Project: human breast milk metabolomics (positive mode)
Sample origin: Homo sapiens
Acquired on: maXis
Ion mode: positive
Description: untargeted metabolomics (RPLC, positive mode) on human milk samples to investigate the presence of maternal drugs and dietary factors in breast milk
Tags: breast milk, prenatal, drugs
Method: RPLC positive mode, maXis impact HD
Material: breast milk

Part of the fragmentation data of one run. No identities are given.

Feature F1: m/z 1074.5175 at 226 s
96.041(75),
97.026(72),
99.888(83),
126.055(140),
133.058(73),
138.055(210),
159.088(92),
168.067(90),
169.099(77),
183.151(205),
189.119(85),
197.124(128),
204.087(394),
205.085(91),
211.145(149),
226.154(85),
274.094(365),
275.091(78),
286.177(999),
287.177(109),
287.729(73),
292.100(95),
315.137(80),
366.138(88),
373.279(77),
385.247(85),
512.206(80),
529.243(84),
646.338(97),
653.280(74),
684.282(83),
845.398(80),
846.044(77),
868.722(73),
927.839(83),
971.341(102)

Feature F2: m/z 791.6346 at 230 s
86.097(147),
133.061(135),
136.079(127),
151.051(135),
183.154(121),
186.077(123),
190.968(129),
211.146(192),
216.120(123),
226.120(215),
228.168(231),
229.154(999),
230.158(182),
231.099(127),
299.122(147),
308.201(145),
328.961(129),
339.203(160),
340.181(150),
350.212(131),
353.206(131),
427.244(152),
462.908(125),
465.212(131),
492.775(149),
502.775(145),
515.180(125),
537.235(131),
554.834(141),
605.753(143),
612.335(131),
675.352(133),
683.383(143),
706.777(123),
726.316(149),
736.924(199)

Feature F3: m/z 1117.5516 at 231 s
168.068(24),
171.074(24),
183.149(159),
184.153(30),
189.125(64),
211.144(142),
212.147(24),
284.160(27),
286.176(999),
287.179(144),
366.132(44),
385.244(95),
402.241(34),
668.280(32),
668.777(26),
686.404(38),
707.834(25),
774.343(49),
774.851(31),
775.356(42),
809.360(27),
850.373(56),
850.875(42),
859.389(37),
859.886(38),
906.924(25),
910.943(39),
915.924(50),
916.428(42),
916.929(57),
925.433(24),
974.464(87),
974.968(62),
975.466(30),
975.987(28),
1117.558(54)

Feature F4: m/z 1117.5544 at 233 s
138.057(63),
168.063(66),
172.079(72),
183.148(137),
186.079(77),
197.129(75),
204.089(78),
211.145(288),
212.152(58),
240.134(53),
286.176(999),
287.176(283),
292.104(68),
311.085(59),
333.062(260),
333.113(59),
334.064(71),
355.043(57),
366.138(85),
373.239(57),
385.247(141),
401.237(108),
724.828(70),
725.322(72),
820.318(62),
850.361(109),
850.876(108),
859.372(92),
860.389(53),
876.883(57),
916.432(96),
925.404(60),
956.437(68),
974.465(57),
974.954(102),
1117.553(122)

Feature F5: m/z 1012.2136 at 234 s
56.970(110),
107.086(99),
119.080(82),
183.148(91),
204.084(129),
226.125(89),
243.111(104),
244.117(87),
247.959(100),
256.079(90),
280.166(91),
311.081(109),
316.182(119),
333.063(999),
334.068(120),
335.057(134),
355.045(743),
356.046(203),
371.186(85),
414.237(110),
448.236(119),
453.014(110),
464.227(100),
547.224(87),
644.815(95),
659.102(115),
661.104(114),
681.083(155),
697.061(274),
698.076(102),
699.058(84),
700.068(135),
701.048(171),
706.065(94),
746.381(126),
970.598(100)

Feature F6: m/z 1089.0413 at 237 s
86.097(66),
96.044(64),
138.055(94),
196.070(59),
229.154(999),
230.157(196),
284.159(96),
302.094(60),
328.220(108),
383.223(65),
398.115(65),
401.236(61),
402.241(67),
416.139(83),
659.769(69),
667.302(60),
678.398(59),
708.474(75),
774.356(113),
808.383(60),
808.871(78),
850.381(81),
859.385(62),
859.883(73),
868.897(82),
903.443(83),
906.928(77),
910.945(71),
915.936(68),
916.034(65),
925.425(59),
956.471(63),
974.454(170),
974.959(105),
975.463(68),
1012.794(61)

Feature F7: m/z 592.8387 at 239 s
84.048(189),
84.079(251),
115.087(317),
120.081(427),
129.102(527),
157.098(218),
167.118(265),
169.138(251),
171.111(309),
181.097(257),
185.092(375),
197.105(253),
198.123(251),
199.109(348),
199.129(213),
217.135(276),
226.119(999),
226.153(296),
227.119(234),
244.165(694),
285.204(184),
291.684(199),
296.172(245),
328.168(209),
339.199(394),
341.153(402),
357.253(267),
368.258(195),
428.214(226),
444.237(516),
475.783(238),
476.281(215),
484.788(189),
485.290(187),
527.307(187),
582.359(346)

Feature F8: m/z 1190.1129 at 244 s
120.081(117),
204.087(252),
213.086(169),
214.152(130),
229.170(111),
284.134(127),
289.163(135),
325.195(114),
339.207(112),
353.247(172),
511.289(112),
514.182(133),
763.357(125),
763.937(136),
852.390(153),
883.752(127),
921.163(127),
924.049(132),
968.552(169),
969.054(263),
970.025(181),
970.070(153),
1019.049(130),
1066.102(132),
1066.584(114),
1074.588(379),
1075.086(411),
1075.579(210),
1076.089(149),
1077.069(148),
1132.096(186),
1133.084(122),
1134.112(154),
1181.088(214),
1181.604(292),
1190.109(999)

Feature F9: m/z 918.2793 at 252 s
103.120(407),
120.081(413),
129.102(458),
136.077(742),
159.095(597),
164.930(380),
177.107(670),
184.168(380),
195.112(380),
197.127(435),
198.130(385),
211.147(999),
218.112(402),
226.118(848),
229.124(380),
235.136(413),
244.848(402),
251.153(374),
254.152(396),
272.123(380),
287.166(380),
323.177(407),
348.214(391),
354.172(698),
355.234(424),
428.215(413),
436.254(447),
453.256(603),
474.247(419),
500.216(430),
568.805(524),
577.281(385),
581.824(424),
581.857(407),
642.343(486),
889.505(374)

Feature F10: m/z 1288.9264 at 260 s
60.899(100),
72.890(94),
126.056(440),
136.078(180),
138.054(406),
144.064(158),
167.040(115),
168.066(525),
169.072(115),
179.033(149),
186.075(505),
187.080(130),
204.087(999),
205.092(256),
212.112(121),
215.062(105),
274.091(218),
292.103(143),
295.181(102),
365.110(93),
366.141(638),
407.182(110),
438.232(126),
439.239(98),
485.061(101),
495.289(127),
512.202(288),
513.201(96),
660.311(94),
862.470(103),
935.443(93),
998.077(117),
1047.823(101),
1143.651(110),
1163.116(135),
1214.670(111)

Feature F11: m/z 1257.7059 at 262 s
117.100(466),
126.057(344),
138.053(416),
168.071(252),
183.077(266),
186.077(325),
188.084(211),
191.787(205),
199.173(247),
204.087(513),
205.091(294),
211.106(314),
228.137(682),
274.095(247),
292.106(302),
299.169(999),
300.173(291),
313.193(222),
325.189(255),
353.191(208),
360.192(300),
366.139(419),
372.147(302),
409.244(208),
412.252(475),
413.253(264),
498.337(214),
508.306(236),
525.334(322),
577.294(230),
638.434(297),
691.346(214),
862.479(280),
880.523(225),
934.507(208),
1122.643(225)

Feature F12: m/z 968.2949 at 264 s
86.095(375),
101.072(436),
110.070(693),
126.055(457),
136.076(999),
169.134(664),
183.149(522),
197.128(770),
211.143(423),
226.117(768),
230.112(582),
252.110(449),
280.165(634),
282.180(503),
298.179(347),
310.212(386),
329.171(347),
365.207(472),
376.186(676),
408.222(401),
413.734(429),
426.234(375),
456.271(449),
464.225(481),
495.290(395),
509.310(414),
522.795(639),
523.297(397),
622.385(630),
660.391(354),
721.460(505),
729.402(479),
730.398(427),
763.410(630),
764.418(479),
834.545(423)

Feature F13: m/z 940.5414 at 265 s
129.097(153),
132.989(156),
138.055(999),
139.056(151),
157.097(175),
168.065(353),
183.149(419),
185.164(248),
188.094(206),
198.124(280),
200.136(164),
204.087(572),
211.144(287),
213.159(223),
226.117(539),
233.128(883),
261.128(340),
262.126(171),
274.090(217),
279.128(348),
323.167(184),
354.176(335),
366.138(346),
376.186(274),
378.189(348),
388.118(186),
388.149(156),
398.216(239),
453.250(210),
497.294(160),
547.279(166),
552.308(226),
599.181(156),
604.354(241),
612.307(156),
618.852(166)

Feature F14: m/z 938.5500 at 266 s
101.071(121),
136.078(136),
138.057(167),
168.065(140),
186.076(165),
204.088(173),
212.103(150),
213.158(100),
217.117(999),
218.121(155),
226.123(193),
227.174(115),
228.129(109),
243.112(108),
255.099(172),
261.124(101),
268.165(100),
313.162(115),
314.129(115),
331.164(299),
354.185(108),
376.187(101),
474.802(104),
485.233(100),
538.835(135),
539.360(137),
594.832(135),
603.344(172),
603.857(224),
604.349(210),
622.395(115),
651.378(133),
660.395(117),
660.885(189),
721.466(139),
722.451(104)

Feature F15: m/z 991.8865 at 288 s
110.071(444),
115.087(246),
120.080(374),
129.102(311),
136.075(330),
138.055(314),
144.070(249),
155.119(253),
159.091(249),
168.063(374),
183.150(550),
186.080(263),
189.082(307),
198.130(299),
204.087(654),
209.091(239),
211.144(444),
217.134(256),
226.118(999),
226.153(232),
233.133(273),
243.106(236),
245.127(311),
274.094(275),
308.178(241),
342.183(261),
345.183(290),
354.173(350),
366.137(398),
367.235(290),
376.177(287),
410.238(400),
436.253(478),
453.245(415),
473.241(360),
830.425(294)

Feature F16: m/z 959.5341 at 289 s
84.084(190),
120.080(384),
121.083(230),
126.053(382),
129.103(259),
138.055(999),
147.078(334),
159.093(229),
169.137(226),
183.108(208),
183.150(423),
185.094(263),
185.132(324),
186.075(225),
197.132(214),
198.136(218),
204.086(378),
211.145(607),
214.076(192),
217.135(194),
226.118(550),
226.152(241),
233.127(362),
274.092(235),
278.115(364),
292.108(257),
309.156(208),
339.205(220),
341.161(216),
351.206(198),
366.138(384),
379.201(243),
488.254(243),
573.807(196),
620.836(253),
922.476(188)

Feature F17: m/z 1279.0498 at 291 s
84.046(162),
103.053(132),
110.071(154),
120.082(185),
126.055(165),
127.054(165),
129.103(167),
138.055(999),
144.066(270),
159.091(202),
168.067(549),
169.095(139),
183.151(160),
186.077(369),
197.127(184),
198.125(220),
204.087(916),
205.090(213),
211.144(326),
226.117(318),
245.132(140),
274.092(184),
292.101(154),
342.183(135),
366.140(620),
367.135(133),
367.166(132),
367.231(159),
410.239(313),
411.247(156),
480.314(195),
512.200(177),
578.286(168),
776.453(162),
889.551(193),
1016.528(153)

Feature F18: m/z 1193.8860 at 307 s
84.080(215),
104.052(203),
129.100(227),
136.075(210),
138.058(205),
168.069(248),
170.139(229),
183.150(531),
198.121(224),
204.087(279),
211.145(390),
212.144(361),
226.119(999),
226.157(196),
243.140(218),
268.164(316),
274.088(256),
286.144(313),
322.178(230),
323.170(225),
339.206(194),
378.243(196),
408.261(251),
410.245(263),
436.256(483),
448.230(227),
453.237(215),
501.760(208),
511.293(203),
521.295(244),
572.309(196),
583.333(205),
598.295(339),
624.368(236),
666.356(256),
856.957(224)

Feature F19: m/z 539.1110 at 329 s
68.889(132),
87.983(159),
97.032(192),
151.148(118),
177.112(125),
184.073(295),
185.075(152),
203.104(134),
213.144(154),
218.000(130),
223.122(127),
251.030(145),
288.866(165),
289.015(165),
300.123(152),
323.908(168),
353.262(130),
361.066(118),
361.159(132),
374.879(123),
406.718(150),
408.086(118),
420.948(121),
421.083(143),
450.075(156),
455.049(145),
464.094(123),
464.124(134),
468.855(125),
469.109(136),
470.208(163),
480.096(172),
481.122(141),
482.083(145),
483.108(125),
539.110(999)

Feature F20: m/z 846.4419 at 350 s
45.992(39),
83.911(41),
91.055(49),
101.022(38),
107.090(78),
110.070(36),
111.041(37),
119.086(999),
120.088(45),
129.052(53),
129.108(40),
133.064(32),
135.081(489),
136.085(99),
145.105(82),
147.065(89),
148.065(35),
159.090(35),
199.118(36),
226.161(46),
281.138(285),
282.147(50),
295.117(67),
313.190(33),
406.245(38),
415.213(487),
415.263(41),
416.212(200),
432.236(49),
437.193(289),
463.197(46),
528.301(36),
543.969(36),
671.900(35),
692.020(35),
710.539(37)

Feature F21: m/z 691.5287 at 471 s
139.150(87),
154.933(86),
157.069(90),
177.009(77),
207.101(77),
222.885(82),
224.014(85),
239.233(76),
241.016(70),
243.020(76),
251.143(71),
261.055(79),
262.767(74),
268.114(83),
301.106(76),
318.167(101),
355.267(89),
359.230(70),
361.217(83),
363.190(76),
363.236(74),
365.095(76),
365.304(82),
371.174(85),
384.871(109),
398.891(76),
416.831(90),
418.265(73),
453.303(87),
500.185(76),
565.117(93),
575.657(73),
581.322(74),
582.396(74),
654.552(77),
691.529(999)

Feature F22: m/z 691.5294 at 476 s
90.979(36),
102.041(29),
111.114(29),
157.071(28),
174.981(30),
191.004(27),
209.080(27),
239.134(30),
239.237(64),
241.018(57),
241.129(36),
251.054(26),
277.219(29),
290.223(29),
313.208(27),
313.272(81),
314.281(38),
315.289(26),
321.238(29),
323.125(27),
327.823(29),
359.744(31),
363.292(41),
365.285(33),
379.259(93),
405.216(26),
407.211(57),
413.304(30),
453.297(27),
454.297(38),
455.302(32),
461.249(45),
479.251(62),
480.245(32),
486.564(28),
691.529(999)

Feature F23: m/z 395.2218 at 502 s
116.974(366),
118.976(119),
128.006(144),
131.001(380),
132.996(161),
139.008(115),
143.001(236),
145.017(166),
156.980(199),
157.019(206),
158.996(379),
162.989(162),
167.017(132),
167.036(373),
170.995(328),
173.011(637),
174.990(999),
176.987(226),
177.004(298),
181.053(273),
184.990(256),
185.012(327),
186.987(128),
187.009(128),
189.007(523),
191.001(305),
191.022(159),
199.030(311),
201.022(123),
203.020(368),
205.017(143),
211.089(138),
213.039(141),
313.164(128),
349.189(159),
367.202(184)

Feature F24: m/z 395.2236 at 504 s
57.954(187),
115.961(269),
116.970(456),
116.986(179),
125.003(184),
130.959(187),
130.998(267),
140.000(233),
145.018(286),
147.009(257),
153.022(213),
156.982(271),
157.013(349),
158.985(354),
158.992(274),
159.984(182),
169.027(264),
169.110(187),
171.034(182),
173.006(386),
174.991(999),
179.001(274),
181.052(337),
183.043(255),
184.076(175),
185.009(468),
189.006(611),
193.015(184),
199.005(262),
209.089(240),
211.077(211),
213.046(177),
259.094(281),
313.171(206),
331.181(228),
393.225(182)

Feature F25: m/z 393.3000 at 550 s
87.043(88),
90.980(81),
92.047(100),
96.080(86),
107.916(74),
119.090(84),
121.029(74),
123.131(75),
125.097(77),
146.095(96),
149.026(999),
150.028(212),
159.034(103),
159.092(91),
167.039(77),
170.993(81),
174.996(99),
183.070(72),
184.079(88),
186.117(75),
187.054(106),
191.030(78),
191.184(104),
217.058(83),
223.117(86),
238.918(77),
242.087(74),
282.192(88),
286.126(83),
310.193(104),
332.870(75),
349.196(87),
349.249(84),
391.163(75),
391.214(120),
393.305(203)

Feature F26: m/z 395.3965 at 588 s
98.106(199),
107.092(355),
116.076(199),
124.127(242),
131.007(418),
134.098(999),
135.107(320),
137.060(203),
140.990(234),
146.994(203),
148.967(246),
156.176(203),
159.088(254),
160.977(203),
163.001(273),
163.148(211),
185.891(215),
209.075(250),
210.135(242),
223.106(230),
230.184(258),
266.985(261),
274.162(199),
276.183(289),
281.151(234),
322.258(628),
323.264(492),
324.262(222),
334.253(258),
335.228(207),
336.262(222),
352.363(390),
354.384(203),
375.264(203),
379.324(367),
381.210(320)

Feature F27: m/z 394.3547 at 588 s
66.902(8),
73.009(8),
86.099(8),
92.101(8),
95.049(8),
97.103(9),
101.064(10),
105.035(9),
106.068(17),
134.100(166),
135.102(22),
136.107(11),
141.073(10),
157.106(8),
158.084(9),
158.965(9),
170.102(10),
172.106(9),
184.083(8),
190.906(10),
191.099(9),
195.248(9),
207.155(8),
251.169(22),
252.177(9),
255.067(8),
260.933(8),
309.234(9),
322.259(148),
322.321(9),
323.264(43),
332.196(8),
348.822(8),
355.261(12),
381.199(8),
394.355(999)

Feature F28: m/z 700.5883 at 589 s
90.980(107),
100.870(65),
108.016(64),
119.091(52),
129.063(59),
133.089(98),
146.984(52),
148.931(68),
151.945(65),
162.910(62),
175.139(64),
184.079(160),
195.157(52),
208.206(65),
237.250(52),
252.828(57),
254.255(59),
256.264(95),
257.271(56),
264.273(999),
264.331(56),
265.277(202),
309.972(52),
365.111(240),
369.369(55),
385.277(57),
421.790(58),
487.329(58),
502.516(70),
503.512(62),
520.524(135),
654.530(56),
675.930(65),
682.580(58),
683.569(61),
698.462(89)

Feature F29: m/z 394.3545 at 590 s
46.997(14),
75.943(17),
83.063(13),
95.086(13),
128.012(14),
134.100(211),
135.104(15),
142.909(13),
158.964(12),
165.171(15),
187.235(12),
189.027(12),
211.015(13),
211.133(12),
217.040(13),
251.177(27),
254.138(13),
254.188(13),
269.234(14),
272.811(15),
322.259(148),
323.265(113),
324.233(21),
324.270(31),
332.877(13),
333.211(12),
334.882(15),
335.221(12),
351.255(12),
353.210(13),
355.260(16),
360.306(12),
379.319(13),
387.716(16),
392.688(17),
394.355(999)

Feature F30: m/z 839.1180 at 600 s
76.925(135),
87.046(999),
101.096(137),
108.088(158),
115.080(149),
117.096(270),
123.042(146),
145.091(151),
145.835(149),
157.127(207),
166.130(170),
173.123(151),
175.137(572),
197.117(142),
200.128(163),
201.049(153),
203.133(181),
222.101(158),
229.148(179),
233.181(420),
234.185(153),
248.218(156),
256.864(135),
261.174(237),
283.988(216),
319.218(149),
347.195(142),
349.262(139),
365.113(267),
399.246(307),
421.296(142),
447.309(137),
475.298(158),
591.381(177),
836.564(179),
837.115(156)

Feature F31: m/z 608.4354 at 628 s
76.009(40),
95.094(40),
115.076(47),
126.062(48),
136.073(51),
155.110(37),
177.011(42),
184.895(37),
197.129(45),
203.132(37),
204.074(50),
240.097(37),
249.153(40),
297.098(44),
300.175(35),
301.182(36),
311.161(45),
327.232(39),
335.072(40),
341.320(80),
369.799(40),
373.170(38),
374.246(45),
399.223(36),
423.248(36),
444.155(39),
447.702(37),
473.407(39),
484.351(39),
499.589(40),
537.503(41),
558.362(39),
559.476(35),
592.399(54),
606.398(49),
608.435(999)

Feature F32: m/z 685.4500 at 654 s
87.046(37),
115.077(55),
117.092(69),
123.040(37),
158.132(42),
185.125(41),
197.125(43),
200.128(45),
203.126(39),
205.111(39),
233.176(36),
233.210(49),
301.168(37),
341.195(77),
343.243(38),
356.731(36),
357.200(44),
389.264(49),
394.245(40),
421.309(47),
441.251(36),
443.308(38),
473.198(47),
476.301(39),
481.310(39),
509.590(40),
533.338(59),
554.594(36),
570.454(37),
570.849(41),
591.367(55),
594.300(37),
609.407(69),
665.452(60),
679.462(46),
685.449(999)

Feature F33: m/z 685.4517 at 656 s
440.216(7),
495.271(7),
496.279(16),
497.280(19),
505.353(5),
551.344(7),
552.346(12),
553.346(20),
609.410(14),
665.474(24),
685.452(999)

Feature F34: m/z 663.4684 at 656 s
81.032(40),
121.065(34),
123.040(31),
178.118(29),
179.143(31),
307.113(34),
331.027(31),
357.005(29),
383.150(148),
384.154(44),
419.263(40),
436.221(30),
439.214(280),
440.217(125),
440.284(31),
441.216(42),
495.277(999),
495.354(36),
495.929(29),
496.280(319),
496.366(29),
496.421(39),
497.285(81),
497.373(43),
534.634(30),
535.485(29),
551.339(501),
552.344(157),
553.343(115),
554.338(34),
607.403(260),
607.497(86),
608.406(138),
609.404(58),
661.449(29),
663.470(186)

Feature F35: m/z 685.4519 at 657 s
107.983(9),
133.091(7),
203.138(9),
258.163(9),
302.218(11),
303.092(8),
331.201(7),
379.149(7),
380.249(8),
385.161(7),
390.072(8),
401.744(8),
423.302(8),
423.765(8),
440.214(14),
441.226(8),
466.326(8),
475.307(7),
496.278(38),
497.286(23),
498.286(11),
527.378(8),
537.888(8),
553.345(17),
596.862(8),
608.399(28),
609.408(17),
610.405(13),
622.869(7),
644.208(7),
664.468(7),
665.477(16),
673.391(7),
683.347(9),
683.391(7),
685.450(999)

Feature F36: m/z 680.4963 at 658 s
115.080(75),
145.085(51),
175.132(55),
192.150(53),
241.015(54),
246.125(53),
247.095(58),
291.236(52),
297.029(56),
311.304(120),
315.196(67),
343.877(72),
374.253(72),
383.142(136),
417.202(56),
439.216(287),
463.407(51),
477.241(50),
494.350(54),
495.275(819),
496.278(439),
497.279(103),
551.340(999),
552.343(376),
552.425(57),
552.719(58),
553.290(55),
554.359(88),
607.407(728),
608.409(282),
609.411(53),
663.468(431),
664.471(356),
665.480(74),
677.433(84),
680.487(87)

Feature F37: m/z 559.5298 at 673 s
90.983(22),
158.974(30),
163.100(42),
167.008(26),
202.076(24),
203.914(31),
206.992(24),
210.824(20),
243.131(36),
255.055(27),
255.080(30),
269.247(28),
278.876(28),
279.162(28),
283.111(31),
284.122(27),
288.951(25),
295.024(22),
305.082(28),
318.018(22),
319.207(37),
359.149(26),
359.217(32),
359.775(34),
365.114(28),
400.184(37),
415.405(23),
484.350(32),
514.556(20),
515.332(44),
516.349(28),
529.251(27),
541.028(21),
557.457(26),
559.530(999)

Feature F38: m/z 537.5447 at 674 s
48.932(35),
81.075(35),
146.109(29),
155.031(25),
163.005(31),
215.947(29),
217.091(29),
226.890(28),
239.235(30),
254.100(53),
263.178(40),
281.209(38),
281.302(160),
281.347(27),
282.286(999),
283.289(164),
284.288(45),
299.314(128),
300.317(54),
300.981(28),
301.208(41),
301.316(34),
303.352(29),
310.329(55),
324.979(25),
325.172(25),
331.125(37),
343.228(26),
361.322(36),
363.180(27),
365.266(26),
400.199(32),
436.258(28),
519.549(29),
535.331(61),
535.402(31)

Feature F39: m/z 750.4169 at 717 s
87.046(23),
133.095(28),
147.085(24),
245.186(20),
247.210(34),
255.063(20),
256.962(22),
273.227(20),
327.001(22),
425.409(21),
693.359(28),
694.350(26),
705.812(24),
709.389(999),
710.394(466),
711.389(505),
712.394(158),
713.403(55)

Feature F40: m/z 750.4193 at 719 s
117.056(38),
119.853(41),
133.090(39),
148.991(38),
164.912(48),
165.104(55),
170.963(37),
191.029(36),
209.118(43),
223.134(48),
226.960(45),
247.208(41),
251.131(45),
253.196(43),
270.159(38),
291.239(37),
317.218(39),
343.225(67),
369.940(51),
387.204(37),
392.881(41),
393.000(34),
399.151(35),
475.250(34),
533.256(64),
653.342(35),
678.041(45),
693.349(78),
694.502(38),
709.285(34),
709.391(999),
709.565(37),
710.393(520),
711.386(571),
711.594(48),
712.382(308)

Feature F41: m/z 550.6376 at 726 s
124.051(71),
135.104(62),
137.059(73),
148.981(65),
162.105(70),
163.994(83),
175.012(77),
191.108(65),
216.039(77),
217.977(70),
226.955(76),
237.113(85),
252.873(75),
255.059(71),
262.075(70),
271.131(73),
277.124(62),
281.256(66),
285.190(76),
291.166(66),
301.176(81),
311.197(70),
315.189(87),
324.135(107),
344.232(80),
346.974(75),
347.218(77),
350.229(78),
353.159(63),
363.185(76),
413.350(77),
480.382(80),
547.377(75),
548.349(65),
548.386(66),
550.635(999)

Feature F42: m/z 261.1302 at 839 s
77.033(63),
105.068(79),
118.073(106),
120.052(59),
123.041(66),
128.068(60),
132.053(69),
133.063(76),
135.100(79),
136.088(93),
147.086(79),
158.959(68),
161.096(143),
161.117(69),
162.123(69),
163.132(79),
164.070(86),
164.098(76),
165.088(74),
166.162(91),
183.096(90),
184.100(59),
184.980(69),
188.089(77),
189.095(127),
199.143(63),
201.129(66),
203.042(73),
204.114(64),
206.113(119),
208.207(68),
213.010(86),
220.130(64),
246.162(73),
259.121(73),
261.131(999)
